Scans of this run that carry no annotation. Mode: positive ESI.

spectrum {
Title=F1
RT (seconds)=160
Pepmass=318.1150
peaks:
  mz[99.081]=88
  mz[105.034]=129
  mz[111.965]=76
  mz[124.987]=84
  mz[149.057]=999
  mz[150.063]=710
  mz[204.186]=96
  mz[227.093]=129
  mz[245.091]=79
  mz[265.151]=88
}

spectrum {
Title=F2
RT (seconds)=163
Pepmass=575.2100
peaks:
  mz[167.072]=58
  mz[181.051]=52
  mz[233.075]=66
  mz[261.112]=87
  mz[337.108]=146
  mz[338.109]=73
  mz[365.137]=305
  mz[366.136]=161
  mz[407.077]=49
  mz[575.210]=999
}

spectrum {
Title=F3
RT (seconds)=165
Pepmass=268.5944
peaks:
  mz[141.069]=81
  mz[157.065]=69
  mz[159.081]=269
  mz[171.085]=203
  mz[175.071]=67
  mz[204.085]=89
  mz[231.106]=79
  mz[249.113]=999
  mz[250.116]=374
  mz[257.084]=140
}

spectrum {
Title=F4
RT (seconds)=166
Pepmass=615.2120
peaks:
  mz[137.056]=234
  mz[181.049]=999
  mz[251.127]=120
  mz[282.090]=101
  mz[338.105]=124
  mz[343.110]=137
  mz[365.133]=172
  mz[461.110]=107
  mz[503.139]=104
  mz[572.089]=117
}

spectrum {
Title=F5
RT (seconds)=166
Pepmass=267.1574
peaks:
  mz[131.085]=43
  mz[144.052]=35
  mz[154.941]=36
  mz[159.073]=35
  mz[189.056]=85
  mz[197.027]=52
  mz[219.056]=33
  mz[232.055]=44
  mz[249.114]=251
  mz[267.156]=999
}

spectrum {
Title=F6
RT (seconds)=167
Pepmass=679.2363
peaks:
  mz[337.105]=450
  mz[338.108]=89
  mz[365.136]=999
  mz[366.142]=219
}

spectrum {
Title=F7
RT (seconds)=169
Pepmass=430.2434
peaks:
  mz[123.117]=196
  mz[149.059]=149
  mz[160.992]=102
  mz[181.053]=88
  mz[216.122]=999
  mz[247.084]=129
  mz[264.070]=93
  mz[269.014]=96
  mz[293.849]=102
  mz[430.246]=827
}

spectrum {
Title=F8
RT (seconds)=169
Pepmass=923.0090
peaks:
  mz[247.930]=181
  mz[256.969]=98
  mz[321.930]=148
  mz[341.933]=124
  mz[433.945]=116
  mz[454.946]=90
  mz[565.964]=209
  mz[677.974]=363
  mz[789.992]=612
  mz[923.013]=999
}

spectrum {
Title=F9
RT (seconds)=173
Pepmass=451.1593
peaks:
  mz[137.059]=86
  mz[160.992]=71
  mz[296.856]=73
  mz[311.076]=84
  mz[333.074]=80
  mz[348.122]=88
  mz[405.149]=78
  mz[407.060]=106
  mz[449.187]=97
  mz[451.155]=999
}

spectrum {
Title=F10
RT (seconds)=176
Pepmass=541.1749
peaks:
  mz[181.050]=146
  mz[209.049]=134
  mz[217.073]=114
  mz[227.062]=189
  mz[245.071]=521
  mz[263.083]=766
  mz[388.056]=122
  mz[419.146]=131
  mz[498.511]=114
  mz[541.177]=999
}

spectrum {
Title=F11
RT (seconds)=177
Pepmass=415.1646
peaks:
  mz[163.082]=82
  mz[171.037]=125
  mz[227.060]=689
  mz[245.071]=612
  mz[246.072]=95
  mz[263.082]=958
  mz[281.088]=141
  mz[307.098]=85
  mz[361.042]=95
  mz[415.165]=999
}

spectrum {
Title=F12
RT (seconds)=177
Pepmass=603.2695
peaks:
  mz[227.057]=158
  mz[245.071]=391
  mz[263.055]=70
  mz[263.080]=652
  mz[281.088]=96
  mz[365.130]=91
  mz[415.167]=999
  mz[416.168]=263
  mz[433.182]=93
  mz[589.622]=75
}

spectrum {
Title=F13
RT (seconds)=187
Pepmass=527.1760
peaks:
  mz[153.056]=66
  mz[181.050]=999
  mz[182.052]=91
  mz[185.082]=279
  mz[199.060]=77
  mz[325.090]=74
  mz[343.105]=127
}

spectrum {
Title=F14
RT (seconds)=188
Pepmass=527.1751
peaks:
  mz[140.048]=65
  mz[153.059]=65
  mz[154.063]=55
  mz[181.049]=999
  mz[182.053]=79
  mz[185.082]=238
  mz[199.061]=118
  mz[325.092]=79
  mz[343.101]=107
  mz[481.402]=43
}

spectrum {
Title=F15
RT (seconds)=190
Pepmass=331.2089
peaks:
  mz[105.034]=64
  mz[149.060]=999
  mz[150.059]=34
  mz[221.117]=33
  mz[329.195]=86
  mz[331.207]=528
}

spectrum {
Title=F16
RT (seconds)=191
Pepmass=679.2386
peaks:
  mz[337.105]=565
  mz[338.109]=65
  mz[365.136]=999
  mz[366.143]=253
  mz[367.139]=53
}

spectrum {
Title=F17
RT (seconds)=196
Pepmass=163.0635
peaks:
  mz[95.085]=124
  mz[105.034]=999
  mz[106.031]=193
  mz[121.099]=145
  mz[121.957]=241
  mz[139.985]=145
  mz[148.055]=255
  mz[151.065]=213
}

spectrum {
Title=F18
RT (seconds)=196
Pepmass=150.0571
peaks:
  mz[95.007]=80
  mz[101.985]=64
  mz[105.033]=999
  mz[106.039]=146
  mz[122.018]=86
  mz[131.930]=70
  mz[133.008]=54
  mz[141.945]=51
  mz[144.980]=70
}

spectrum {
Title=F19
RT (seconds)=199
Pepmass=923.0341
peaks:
  mz[247.934]=194
  mz[250.907]=146
  mz[339.937]=155
  mz[454.933]=133
  mz[545.960]=158
  mz[565.965]=381
  mz[657.972]=132
  mz[677.978]=639
  mz[789.987]=999
  mz[791.009]=149
}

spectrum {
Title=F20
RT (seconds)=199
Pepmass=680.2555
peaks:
  mz[337.105]=502
  mz[338.055]=36
  mz[338.112]=91
  mz[365.061]=38
  mz[365.093]=39
  mz[365.136]=999
  mz[366.141]=192
  mz[367.144]=52
}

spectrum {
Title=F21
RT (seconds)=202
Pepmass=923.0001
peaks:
  mz[227.925]=118
  mz[245.938]=94
  mz[321.929]=218
  mz[339.939]=95
  mz[453.944]=110
  mz[565.964]=199
  mz[677.977]=399
  mz[789.990]=549
  mz[790.989]=114
  mz[923.013]=999
}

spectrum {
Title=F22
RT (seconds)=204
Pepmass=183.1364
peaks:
  mz[97.970]=150
  mz[98.977]=144
  mz[112.972]=103
  mz[143.961]=96
  mz[145.989]=106
  mz[155.035]=103
  mz[159.967]=260
  mz[165.095]=205
  mz[179.055]=113
  mz[183.137]=999
}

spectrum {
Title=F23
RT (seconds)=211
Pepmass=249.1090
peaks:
  mz[150.068]=110
  mz[156.079]=94
  mz[176.021]=87
  mz[191.097]=100
  mz[205.159]=107
  mz[215.031]=94
  mz[233.036]=87
  mz[236.121]=94
  mz[243.096]=81
  mz[249.111]=999
}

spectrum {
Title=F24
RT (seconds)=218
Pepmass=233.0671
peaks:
  mz[77.038]=276
  mz[105.032]=786
  mz[179.001]=276
  mz[193.100]=276
  mz[197.012]=404
  mz[207.053]=276
  mz[209.064]=287
  mz[210.070]=361
  mz[212.982]=266
  mz[215.024]=999
}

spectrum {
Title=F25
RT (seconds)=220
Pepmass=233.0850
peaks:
  mz[81.071]=296
  mz[101.068]=407
  mz[105.035]=567
  mz[156.954]=333
  mz[163.064]=284
  mz[196.101]=432
  mz[197.012]=999
  mz[209.033]=321
  mz[209.062]=555
  mz[221.083]=456
}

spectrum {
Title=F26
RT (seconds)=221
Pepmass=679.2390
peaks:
  mz[337.063]=34
  mz[337.106]=658
  mz[338.109]=114
  mz[365.136]=999
  mz[366.143]=200
  mz[367.138]=39
}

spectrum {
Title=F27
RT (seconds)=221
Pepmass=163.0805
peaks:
  mz[76.951]=206
  mz[98.006]=315
  mz[105.031]=999
  mz[107.014]=358
  mz[139.984]=282
  mz[145.900]=217
}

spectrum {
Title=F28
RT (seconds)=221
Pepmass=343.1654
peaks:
  mz[105.034]=449
  mz[133.027]=34
  mz[162.882]=34
  mz[162.919]=39
  mz[163.075]=999
  mz[163.115]=34
  mz[164.077]=106
  mz[184.958]=35
  mz[249.021]=36
  mz[270.093]=39
}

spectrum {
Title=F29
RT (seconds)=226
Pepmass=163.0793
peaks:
  mz[98.009]=136
  mz[105.032]=999
  mz[118.023]=154
  mz[139.054]=109
  mz[140.054]=60
  mz[148.051]=106
  mz[149.002]=136
  mz[151.066]=102
  mz[156.962]=75
}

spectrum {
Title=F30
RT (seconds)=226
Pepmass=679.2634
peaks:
  mz[337.104]=467
  mz[338.109]=86
  mz[365.135]=999
  mz[366.138]=252
  mz[367.145]=39
}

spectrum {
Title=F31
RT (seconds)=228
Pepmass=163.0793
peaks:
  mz[105.033]=576
  mz[124.090]=57
  mz[127.093]=112
  mz[134.866]=103
  mz[137.055]=79
  mz[139.982]=88
  mz[145.105]=81
  mz[149.053]=76
  mz[155.027]=67
  mz[163.076]=999
}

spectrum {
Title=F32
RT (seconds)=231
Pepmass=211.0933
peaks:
  mz[77.040]=111
  mz[81.048]=90
  mz[105.033]=305
  mz[130.997]=131
  mz[135.115]=94
  mz[149.059]=999
  mz[169.012]=111
  mz[184.987]=84
  mz[185.048]=94
  mz[211.090]=80
}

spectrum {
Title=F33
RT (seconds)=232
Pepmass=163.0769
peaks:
  mz[77.038]=62
  mz[98.975]=70
  mz[105.033]=999
  mz[116.994]=77
  mz[117.061]=54
  mz[139.979]=46
  mz[148.061]=57
  mz[149.047]=93
  mz[163.077]=844
}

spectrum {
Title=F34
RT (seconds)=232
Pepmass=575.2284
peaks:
  mz[261.108]=353
  mz[271.080]=51
  mz[314.060]=48
  mz[337.063]=88
  mz[337.103]=999
  mz[338.111]=228
  mz[339.107]=59
  mz[365.134]=93
  mz[405.010]=58
  mz[534.998]=47
}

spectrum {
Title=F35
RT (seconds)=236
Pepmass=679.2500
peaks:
  mz[337.105]=532
  mz[338.114]=143
  mz[365.136]=999
  mz[366.140]=327
  mz[367.138]=66
}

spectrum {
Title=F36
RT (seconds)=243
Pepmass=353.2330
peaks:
  mz[106.038]=88
  mz[180.926]=72
  mz[238.000]=70
  mz[238.114]=70
  mz[286.691]=91
  mz[298.179]=72
  mz[305.174]=67
  mz[349.930]=74
  mz[351.171]=100
  mz[353.228]=999
}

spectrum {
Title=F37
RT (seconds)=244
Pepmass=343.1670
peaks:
  mz[91.053]=49
  mz[105.033]=367
  mz[109.095]=39
  mz[123.117]=37
  mz[149.054]=51
  mz[159.981]=40
  mz[163.075]=999
  mz[164.079]=116
  mz[197.016]=37
  mz[267.062]=58
}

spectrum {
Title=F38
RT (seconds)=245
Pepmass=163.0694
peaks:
  mz[105.035]=999
  mz[119.044]=124
  mz[122.061]=143
  mz[135.078]=119
  mz[143.060]=215
  mz[144.002]=153
}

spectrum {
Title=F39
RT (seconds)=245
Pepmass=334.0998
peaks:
  mz[100.055]=33
  mz[105.034]=86
  mz[149.008]=35
  mz[149.060]=999
  mz[150.061]=101
  mz[159.807]=32
  mz[334.097]=154
}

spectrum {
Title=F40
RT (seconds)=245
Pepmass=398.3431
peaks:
  mz[135.006]=44
  mz[175.039]=99
  mz[215.018]=67
  mz[245.127]=86
  mz[246.126]=75
  mz[308.877]=42
  mz[337.115]=91
  mz[375.035]=49
  mz[375.840]=48
  mz[398.343]=999
}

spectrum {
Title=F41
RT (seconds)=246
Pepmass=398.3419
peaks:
  mz[143.016]=53
  mz[175.042]=62
  mz[189.110]=55
  mz[204.093]=51
  mz[215.023]=125
  mz[308.879]=51
  mz[324.964]=56
  mz[337.108]=169
  mz[382.161]=62
  mz[398.342]=999
}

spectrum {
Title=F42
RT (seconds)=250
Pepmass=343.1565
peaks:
  mz[105.033]=205
  mz[163.076]=999
  mz[164.079]=165
  mz[187.975]=43
  mz[210.901]=62
  mz[218.864]=41
  mz[222.188]=41
  mz[263.891]=46
  mz[267.009]=44
  mz[310.131]=41
}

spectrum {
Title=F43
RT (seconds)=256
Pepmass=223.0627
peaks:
  mz[100.034]=225
  mz[105.032]=178
  mz[137.960]=256
  mz[159.099]=209
  mz[163.118]=256
  mz[175.984]=201
  mz[178.088]=186
  mz[197.012]=217
  mz[209.009]=387
  mz[223.065]=999
}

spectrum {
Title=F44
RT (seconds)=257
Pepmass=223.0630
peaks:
  mz[118.919]=109
  mz[149.018]=128
  mz[188.972]=113
  mz[191.131]=163
  mz[193.976]=97
  mz[197.019]=194
  mz[207.235]=117
  mz[209.010]=194
  mz[216.022]=97
  mz[223.063]=999
}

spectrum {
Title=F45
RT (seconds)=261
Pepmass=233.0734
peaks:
  mz[105.034]=622
  mz[148.949]=555
  mz[149.015]=555
  mz[150.980]=577
  mz[163.072]=999
  mz[166.055]=866
  mz[179.006]=622
  mz[187.109]=666
  mz[196.997]=644
  mz[209.060]=511
}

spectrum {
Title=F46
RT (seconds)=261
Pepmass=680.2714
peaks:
  mz[337.105]=440
  mz[338.109]=145
  mz[365.076]=45
  mz[365.136]=999
  mz[366.142]=274
}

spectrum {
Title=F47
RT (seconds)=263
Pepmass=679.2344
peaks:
  mz[337.105]=385
  mz[338.111]=114
  mz[365.136]=999
  mz[366.138]=247
}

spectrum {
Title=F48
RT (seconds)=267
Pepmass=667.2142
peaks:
  mz[137.057]=44
  mz[289.068]=44
  mz[325.169]=42
  mz[325.204]=54
  mz[337.102]=573
  mz[338.108]=138
  mz[353.062]=45
  mz[353.101]=999
  mz[354.108]=281
  mz[625.404]=48
}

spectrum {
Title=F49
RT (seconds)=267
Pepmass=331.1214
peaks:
  mz[121.026]=60
  mz[149.060]=999
  mz[150.066]=109
  mz[163.036]=37
  mz[165.056]=132
  mz[190.991]=30
}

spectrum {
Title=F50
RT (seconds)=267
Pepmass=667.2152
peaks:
  mz[97.065]=89
  mz[177.105]=89
  mz[337.104]=682
  mz[353.101]=999
  mz[353.981]=92
  mz[354.082]=164
  mz[354.117]=144
  mz[360.033]=104
  mz[389.197]=101
  mz[507.096]=101
}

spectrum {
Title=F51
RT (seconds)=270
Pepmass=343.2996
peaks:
  mz[105.033]=320
  mz[120.996]=36
  mz[140.919]=31
  mz[161.022]=33
  mz[163.076]=999
  mz[164.077]=52
  mz[188.877]=35
  mz[240.233]=159
  mz[324.202]=65
  mz[343.301]=74
}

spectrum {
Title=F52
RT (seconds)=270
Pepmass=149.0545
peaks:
  mz[105.034]=999
  mz[106.038]=123
  mz[113.956]=53
}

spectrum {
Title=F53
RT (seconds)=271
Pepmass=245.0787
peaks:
  mz[79.054]=53
  mz[143.086]=82
  mz[159.031]=61
  mz[172.085]=50
  mz[190.028]=85
  mz[190.966]=56
  mz[211.153]=58
  mz[221.077]=74
  mz[242.137]=66
  mz[245.081]=999
}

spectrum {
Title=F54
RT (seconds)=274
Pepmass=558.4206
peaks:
  mz[117.091]=661
  mz[175.127]=346
  mz[197.013]=415
  mz[227.134]=246
  mz[299.121]=277
  mz[337.105]=476
  mz[368.907]=261
  mz[452.334]=377
  mz[541.412]=630
  mz[558.428]=999
}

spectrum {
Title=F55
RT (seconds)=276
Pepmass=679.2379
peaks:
  mz[337.105]=454
  mz[338.113]=106
  mz[339.110]=72
  mz[365.068]=32
  mz[365.136]=999
  mz[366.105]=93
  mz[366.141]=294
}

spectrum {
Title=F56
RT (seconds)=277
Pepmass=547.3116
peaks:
  mz[233.074]=139
  mz[337.107]=999
  mz[338.107]=373
  mz[369.086]=103
  mz[386.789]=114
  mz[387.232]=122
  mz[451.045]=103
  mz[452.046]=100
  mz[464.106]=100
  mz[529.297]=114
}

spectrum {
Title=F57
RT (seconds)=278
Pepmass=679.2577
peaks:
  mz[335.184]=48
  mz[337.104]=572
  mz[338.108]=42
  mz[365.137]=999
  mz[366.140]=210
}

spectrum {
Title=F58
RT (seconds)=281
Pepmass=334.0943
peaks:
  mz[105.035]=60
  mz[149.061]=999
  mz[150.063]=163
  mz[190.913]=33
  mz[201.148]=45
  mz[332.083]=32
  mz[334.099]=49
}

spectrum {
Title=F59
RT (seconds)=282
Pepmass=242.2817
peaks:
  mz[99.041]=82
  mz[113.963]=82
  mz[135.081]=89
  mz[163.079]=76
  mz[179.008]=95
  mz[183.139]=120
  mz[199.051]=95
  mz[219.058]=95
  mz[236.936]=85
  mz[242.283]=999
}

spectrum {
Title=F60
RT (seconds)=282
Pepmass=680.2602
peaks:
  mz[337.106]=463
  mz[338.112]=101
  mz[365.136]=999
  mz[366.140]=328
}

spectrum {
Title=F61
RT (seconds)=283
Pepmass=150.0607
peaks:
  mz[105.033]=999
  mz[106.032]=175
  mz[150.064]=517
}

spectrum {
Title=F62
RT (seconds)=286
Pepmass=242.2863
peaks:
  mz[87.080]=70
  mz[137.958]=70
  mz[153.083]=79
  mz[164.073]=79
  mz[178.942]=82
  mz[200.985]=76
  mz[219.053]=79
  mz[222.107]=89
  mz[234.194]=89
  mz[242.283]=999
}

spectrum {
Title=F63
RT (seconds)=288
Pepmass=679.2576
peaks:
  mz[149.061]=36
  mz[227.135]=37
  mz[337.107]=547
  mz[338.107]=146
  mz[365.038]=36
  mz[365.135]=999
  mz[366.108]=32
  mz[366.140]=206
  mz[367.139]=44
}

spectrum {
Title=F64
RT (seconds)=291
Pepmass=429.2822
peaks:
  mz[133.068]=172
  mz[286.099]=86
  mz[340.945]=79
  mz[366.234]=90
  mz[371.079]=96
  mz[373.243]=79
  mz[400.069]=79
  mz[401.180]=110
  mz[407.051]=158
  mz[429.280]=999
}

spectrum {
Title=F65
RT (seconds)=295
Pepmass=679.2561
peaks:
  mz[337.105]=418
  mz[338.108]=61
  mz[365.083]=31
  mz[365.135]=999
  mz[366.139]=234
}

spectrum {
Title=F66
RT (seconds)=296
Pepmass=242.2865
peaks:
  mz[97.103]=106
  mz[105.034]=83
  mz[119.015]=74
  mz[124.075]=93
  mz[134.011]=58
  mz[135.083]=90
  mz[136.931]=77
  mz[160.118]=64
  mz[197.021]=118
  mz[242.285]=999
}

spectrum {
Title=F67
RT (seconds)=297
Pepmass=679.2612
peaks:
  mz[86.092]=34
  mz[138.001]=34
  mz[244.902]=33
  mz[319.140]=31
  mz[337.067]=33
  mz[337.106]=634
  mz[338.107]=109
  mz[353.044]=37
  mz[365.136]=999
  mz[366.143]=189
}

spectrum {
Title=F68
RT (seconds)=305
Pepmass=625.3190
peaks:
  mz[109.098]=54
  mz[189.112]=84
  mz[215.066]=61
  mz[319.029]=63
  mz[358.057]=61
  mz[367.996]=67
  mz[437.208]=168
  mz[622.053]=63
  mz[623.046]=106
  mz[625.323]=999
}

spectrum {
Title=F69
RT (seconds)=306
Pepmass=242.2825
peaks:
  mz[84.963]=73
  mz[91.056]=67
  mz[105.028]=70
  mz[120.085]=67
  mz[123.122]=126
  mz[145.022]=105
  mz[154.938]=64
  mz[178.949]=85
  mz[225.143]=53
  mz[242.286]=999
}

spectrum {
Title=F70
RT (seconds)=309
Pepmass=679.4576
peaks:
  mz[337.104]=661
  mz[338.111]=93
  mz[363.102]=32
  mz[365.135]=999
  mz[366.139]=205
  mz[367.140]=91
  mz[387.212]=33
  mz[437.192]=39
  mz[638.112]=33
  mz[679.465]=233
}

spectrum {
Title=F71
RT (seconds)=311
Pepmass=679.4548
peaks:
  mz[332.936]=31
  mz[337.106]=711
  mz[338.106]=116
  mz[339.107]=52
  mz[365.134]=999
  mz[366.143]=315
  mz[679.461]=525
}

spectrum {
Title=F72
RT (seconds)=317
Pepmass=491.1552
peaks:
  mz[105.033]=66
  mz[149.060]=119
  mz[179.003]=36
  mz[334.096]=999
  mz[335.099]=114
  mz[475.108]=57
}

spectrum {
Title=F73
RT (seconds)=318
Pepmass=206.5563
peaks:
  mz[105.033]=999
  mz[119.084]=86
  mz[145.098]=93
  mz[146.059]=102
  mz[150.985]=77
  mz[160.988]=74
  mz[164.867]=77
  mz[165.110]=208
  mz[197.016]=186
  mz[204.055]=99
}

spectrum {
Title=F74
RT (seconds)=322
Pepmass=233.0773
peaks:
  mz[95.041]=69
  mz[105.031]=41
  mz[105.044]=73
  mz[137.135]=43
  mz[197.006]=54
  mz[218.068]=52
  mz[223.045]=49
  mz[231.263]=37
  mz[233.076]=999
}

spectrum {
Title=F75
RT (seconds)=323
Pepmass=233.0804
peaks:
  mz[105.015]=101
  mz[105.031]=294
  mz[112.082]=68
  mz[121.087]=125
  mz[160.990]=131
  mz[203.093]=98
  mz[209.065]=250
  mz[215.014]=71
  mz[224.067]=68
  mz[233.078]=999
}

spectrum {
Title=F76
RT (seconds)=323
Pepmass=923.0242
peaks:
  mz[247.933]=154
  mz[250.917]=142
  mz[319.934]=119
  mz[321.924]=165
  mz[341.939]=114
  mz[565.965]=112
  mz[566.950]=100
  mz[677.978]=542
  mz[789.993]=460
  mz[923.019]=999
}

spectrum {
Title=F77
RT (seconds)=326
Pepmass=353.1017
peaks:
  mz[149.062]=100
  mz[165.164]=71
  mz[189.114]=67
  mz[205.076]=69
  mz[230.140]=79
  mz[233.079]=999
  mz[234.084]=136
  mz[261.238]=77
  mz[286.072]=81
  mz[351.210]=92
}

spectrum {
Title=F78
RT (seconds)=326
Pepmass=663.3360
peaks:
  mz[121.009]=78
  mz[243.992]=73
  mz[337.105]=999
  mz[338.106]=215
  mz[345.058]=67
  mz[352.216]=71
  mz[365.025]=82
  mz[447.121]=67
  mz[621.087]=73
  mz[663.342]=244
}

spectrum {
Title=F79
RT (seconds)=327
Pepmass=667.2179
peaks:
  mz[217.075]=87
  mz[320.228]=92
  mz[337.104]=999
  mz[338.111]=247
  mz[339.249]=135
  mz[356.216]=120
  mz[373.226]=191
  mz[475.194]=99
  mz[663.342]=89
  mz[665.390]=89
}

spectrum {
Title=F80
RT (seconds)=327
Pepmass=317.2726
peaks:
  mz[81.071]=82
  mz[83.084]=94
  mz[95.086]=66
  mz[105.033]=113
  mz[109.098]=63
  mz[149.060]=999
  mz[150.064]=249
  mz[263.237]=98
  mz[281.249]=71
  mz[299.241]=61
}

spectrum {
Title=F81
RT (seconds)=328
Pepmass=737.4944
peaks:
  mz[421.098]=98
  mz[453.048]=111
  mz[517.230]=93
  mz[528.335]=98
  mz[579.193]=85
  mz[580.637]=98
  mz[682.421]=101
  mz[732.308]=101
  mz[735.298]=80
  mz[737.502]=999
}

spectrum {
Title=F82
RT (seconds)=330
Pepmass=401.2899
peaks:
  mz[109.111]=93
  mz[187.031]=121
  mz[230.907]=87
  mz[263.077]=127
  mz[304.154]=109
  mz[328.117]=115
  mz[329.197]=90
  mz[399.081]=146
  mz[399.304]=143
  mz[401.290]=999
}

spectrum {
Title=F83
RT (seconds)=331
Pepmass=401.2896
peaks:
  mz[149.058]=82
  mz[163.071]=103
  mz[215.031]=65
  mz[219.061]=65
  mz[343.962]=76
  mz[389.096]=80
  mz[399.074]=176
  mz[399.251]=115
  mz[399.303]=92
  mz[401.288]=999
}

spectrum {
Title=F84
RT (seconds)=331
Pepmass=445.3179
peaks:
  mz[149.061]=780
  mz[163.076]=999
  mz[229.135]=609
  mz[230.089]=731
  mz[315.103]=658
  mz[365.033]=585
  mz[394.116]=682
  mz[412.234]=609
  mz[418.971]=877
  mz[428.373]=585
}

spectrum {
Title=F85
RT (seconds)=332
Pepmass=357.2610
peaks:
  mz[136.929]=55
  mz[157.029]=69
  mz[163.078]=119
  mz[269.022]=87
  mz[274.914]=84
  mz[292.915]=87
  mz[302.992]=61
  mz[315.137]=58
  mz[355.282]=219
  mz[357.260]=999
}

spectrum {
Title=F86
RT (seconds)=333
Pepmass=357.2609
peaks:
  mz[105.035]=53
  mz[106.069]=26
  mz[163.078]=60
  mz[201.164]=26
  mz[281.889]=28
  mz[303.227]=27
  mz[335.127]=31
  mz[355.249]=33
  mz[355.282]=100
  mz[357.261]=999
}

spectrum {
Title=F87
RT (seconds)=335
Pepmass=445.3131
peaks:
  mz[168.088]=36
  mz[208.088]=51
  mz[223.152]=39
  mz[268.868]=40
  mz[358.059]=41
  mz[407.059]=156
  mz[411.323]=56
  mz[429.322]=46
  mz[431.995]=41
  mz[445.313]=999
}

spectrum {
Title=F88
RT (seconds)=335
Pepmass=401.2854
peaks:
  mz[124.117]=53
  mz[141.070]=47
  mz[154.902]=45
  mz[171.026]=47
  mz[190.961]=44
  mz[215.029]=54
  mz[245.737]=47
  mz[399.255]=48
  mz[399.319]=59
  mz[401.288]=999
}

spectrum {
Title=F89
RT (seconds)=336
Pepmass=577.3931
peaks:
  mz[142.944]=128
  mz[191.107]=114
  mz[213.153]=111
  mz[261.104]=128
  mz[313.282]=111
  mz[347.043]=111
  mz[365.134]=142
  mz[407.253]=139
  mz[413.127]=121
  mz[577.394]=999
}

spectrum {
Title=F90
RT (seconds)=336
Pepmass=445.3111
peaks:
  mz[149.059]=59
  mz[190.957]=57
  mz[274.851]=59
  mz[317.040]=62
  mz[391.322]=57
  mz[398.943]=68
  mz[399.744]=79
  mz[407.058]=57
  mz[443.285]=62
  mz[445.316]=999
}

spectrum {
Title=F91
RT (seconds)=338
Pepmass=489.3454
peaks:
  mz[105.032]=755
  mz[119.089]=828
  mz[231.226]=804
  mz[266.990]=804
  mz[272.855]=634
  mz[383.366]=974
  mz[411.493]=926
  mz[425.280]=877
  mz[457.938]=999
  mz[487.325]=779
}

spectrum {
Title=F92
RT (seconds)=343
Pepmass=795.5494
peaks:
  mz[95.046]=80
  mz[151.080]=88
  mz[209.076]=78
  mz[223.094]=75
  mz[337.104]=127
  mz[365.133]=72
  mz[455.284]=75
  mz[550.051]=88
  mz[725.010]=78
  mz[795.549]=999
}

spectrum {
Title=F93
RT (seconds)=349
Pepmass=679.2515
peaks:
  mz[337.105]=999
  mz[338.108]=190
  mz[365.136]=690
  mz[366.139]=120
}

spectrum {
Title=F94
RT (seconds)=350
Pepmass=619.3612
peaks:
  mz[291.940]=88
  mz[305.138]=115
  mz[313.113]=100
  mz[337.105]=140
  mz[365.139]=252
  mz[489.554]=97
  mz[557.359]=91
  mz[578.943]=143
  mz[602.429]=91
  mz[619.367]=999
}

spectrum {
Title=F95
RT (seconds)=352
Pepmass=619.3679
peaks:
  mz[168.076]=92
  mz[230.940]=89
  mz[255.156]=77
  mz[307.062]=80
  mz[337.100]=164
  mz[375.052]=77
  mz[416.977]=86
  mz[497.125]=92
  mz[541.367]=83
  mz[619.368]=999
}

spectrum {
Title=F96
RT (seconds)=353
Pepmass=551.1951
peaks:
  mz[149.060]=999
  mz[150.064]=90
  mz[193.088]=259
  mz[337.111]=86
  mz[338.112]=95
  mz[339.117]=71
  mz[341.102]=101
  mz[409.132]=73
  mz[470.060]=86
  mz[527.492]=76
}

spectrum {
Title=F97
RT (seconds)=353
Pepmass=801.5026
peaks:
  mz[214.100]=77
  mz[337.107]=87
  mz[439.006]=77
  mz[589.035]=91
  mz[656.222]=84
  mz[761.922]=96
  mz[764.481]=77
  mz[798.173]=82
  mz[798.557]=98
  mz[801.501]=999
}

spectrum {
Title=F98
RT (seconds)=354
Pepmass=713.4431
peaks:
  mz[79.057]=27
  mz[149.057]=34
  mz[179.138]=30
  mz[243.123]=34
  mz[267.053]=31
  mz[288.855]=26
  mz[337.105]=73
  mz[504.899]=25
  mz[710.512]=33
  mz[713.444]=999
}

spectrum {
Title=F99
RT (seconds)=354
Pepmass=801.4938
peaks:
  mz[85.100]=85
  mz[98.984]=79
  mz[127.072]=93
  mz[164.925]=99
  mz[365.132]=169
  mz[369.254]=91
  mz[489.093]=114
  mz[729.392]=91
  mz[798.577]=85
  mz[801.502]=999
}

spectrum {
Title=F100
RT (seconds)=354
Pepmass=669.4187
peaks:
  mz[260.227]=36
  mz[324.886]=30
  mz[325.214]=35
  mz[337.105]=39
  mz[347.172]=53
  mz[488.485]=32
  mz[509.227]=31
  mz[628.586]=44
  mz[636.777]=35
  mz[669.424]=999
}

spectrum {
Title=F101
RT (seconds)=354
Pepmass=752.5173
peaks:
  mz[87.044]=405
  mz[121.067]=391
  mz[133.088]=999
  mz[189.110]=550
  mz[194.898]=478
  mz[230.747]=463
  mz[337.087]=565
  mz[340.127]=608
  mz[721.520]=434
  mz[752.524]=999
}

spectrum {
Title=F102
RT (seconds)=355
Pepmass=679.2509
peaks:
  mz[337.104]=563
  mz[338.106]=125
  mz[365.136]=999
  mz[366.139]=205
}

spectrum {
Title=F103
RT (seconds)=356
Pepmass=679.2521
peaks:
  mz[337.104]=595
  mz[338.109]=121
  mz[365.137]=999
  mz[366.139]=212
}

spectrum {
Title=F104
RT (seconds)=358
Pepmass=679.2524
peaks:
  mz[337.105]=473
  mz[338.106]=98
  mz[365.136]=999
  mz[366.139]=196
  mz[367.143]=49
}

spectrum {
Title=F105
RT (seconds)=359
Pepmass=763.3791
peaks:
  mz[146.984]=151
  mz[245.135]=46
  mz[365.143]=261
  mz[419.183]=306
  mz[420.189]=75
  mz[421.234]=999
  mz[422.233]=134
  mz[423.231]=64
  mz[435.252]=53
  mz[451.041]=91
}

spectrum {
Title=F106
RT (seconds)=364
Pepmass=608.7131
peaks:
  mz[85.099]=662
  mz[89.059]=584
  mz[133.085]=999
  mz[177.112]=714
  mz[213.790]=545
  mz[226.119]=558
  mz[311.204]=675
  mz[321.244]=675
  mz[347.885]=597
  mz[407.206]=545
}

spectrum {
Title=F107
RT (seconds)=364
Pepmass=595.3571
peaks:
  mz[89.058]=301
  mz[133.087]=999
  mz[166.093]=378
  mz[177.112]=295
  mz[221.140]=679
  mz[348.203]=301
  mz[399.256]=307
  mz[454.774]=288
  mz[592.346]=275
  mz[593.684]=275
}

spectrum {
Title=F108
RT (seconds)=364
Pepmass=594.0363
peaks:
  mz[85.102]=591
  mz[89.060]=563
  mz[133.086]=999
  mz[155.102]=331
  mz[166.088]=387
  mz[287.147]=338
  mz[573.597]=387
  mz[588.039]=373
  mz[592.044]=429
  mz[594.029]=584
}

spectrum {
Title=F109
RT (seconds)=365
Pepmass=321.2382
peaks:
  mz[94.065]=69
  mz[107.096]=80
  mz[111.117]=80
  mz[218.065]=63
  mz[237.122]=48
  mz[268.886]=48
  mz[295.237]=50
  mz[297.115]=50
  mz[319.222]=139
  mz[321.243]=999
}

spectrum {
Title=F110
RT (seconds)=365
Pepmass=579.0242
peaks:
  mz[89.059]=677
  mz[133.087]=977
  mz[146.092]=721
  mz[155.098]=821
  mz[166.091]=833
  mz[177.117]=999
  mz[221.138]=966
  mz[291.228]=721
  mz[366.140]=666
  mz[407.203]=821
}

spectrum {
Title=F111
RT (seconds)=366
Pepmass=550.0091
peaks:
  mz[85.100]=599
  mz[89.059]=535
  mz[133.087]=792
  mz[177.111]=571
  mz[254.145]=557
  mz[291.238]=592
  mz[337.108]=999
  mz[338.107]=628
  mz[548.352]=528
  mz[550.009]=549
}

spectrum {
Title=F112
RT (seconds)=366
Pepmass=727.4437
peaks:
  mz[80.056]=68
  mz[89.060]=122
  mz[133.085]=90
  mz[177.111]=80
  mz[221.141]=80
  mz[291.231]=62
  mz[716.453]=56
  mz[724.954]=413
  mz[725.468]=375
  mz[727.438]=999
}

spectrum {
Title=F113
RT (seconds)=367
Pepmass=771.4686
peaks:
  mz[87.041]=61
  mz[133.085]=227
  mz[146.093]=61
  mz[177.113]=97
  mz[265.168]=62
  mz[760.479]=93
  mz[761.496]=63
  mz[768.981]=615
  mz[769.491]=280
  mz[771.465]=999
}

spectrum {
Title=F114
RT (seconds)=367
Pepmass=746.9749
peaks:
  mz[89.061]=85
  mz[133.086]=279
  mz[177.111]=166
  mz[247.207]=89
  mz[371.167]=81
  mz[451.047]=80
  mz[744.444]=102
  mz[744.495]=86
  mz[745.013]=80
  mz[746.971]=999
}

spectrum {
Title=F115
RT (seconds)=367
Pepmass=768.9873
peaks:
  mz[89.058]=280
  mz[133.085]=271
  mz[177.110]=186
  mz[221.137]=151
  mz[242.287]=164
  mz[291.231]=340
  mz[735.430]=192
  mz[766.507]=381
  mz[767.003]=384
  mz[768.988]=999
}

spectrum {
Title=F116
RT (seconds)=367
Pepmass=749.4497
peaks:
  mz[89.060]=125
  mz[133.088]=104
  mz[221.139]=70
  mz[371.163]=88
  mz[451.049]=72
  mz[738.411]=58
  mz[738.466]=63
  mz[746.972]=478
  mz[747.477]=335
  mz[749.449]=999
}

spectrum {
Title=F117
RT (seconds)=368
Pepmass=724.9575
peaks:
  mz[89.062]=119
  mz[131.070]=123
  mz[133.088]=358
  mz[291.230]=155
  mz[353.222]=112
  mz[407.206]=163
  mz[714.468]=174
  mz[716.950]=180
  mz[722.477]=142
  mz[724.951]=999
}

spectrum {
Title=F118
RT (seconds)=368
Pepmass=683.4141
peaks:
  mz[133.085]=103
  mz[221.141]=58
  mz[291.230]=73
  mz[338.114]=146
  mz[365.134]=186
  mz[366.138]=174
  mz[367.152]=57
  mz[680.934]=359
  mz[681.436]=323
  mz[683.412]=999
}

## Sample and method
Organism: Homo sapiens
Acquired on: maXis
Material: feces
Title: Danone fermentation study
Accession: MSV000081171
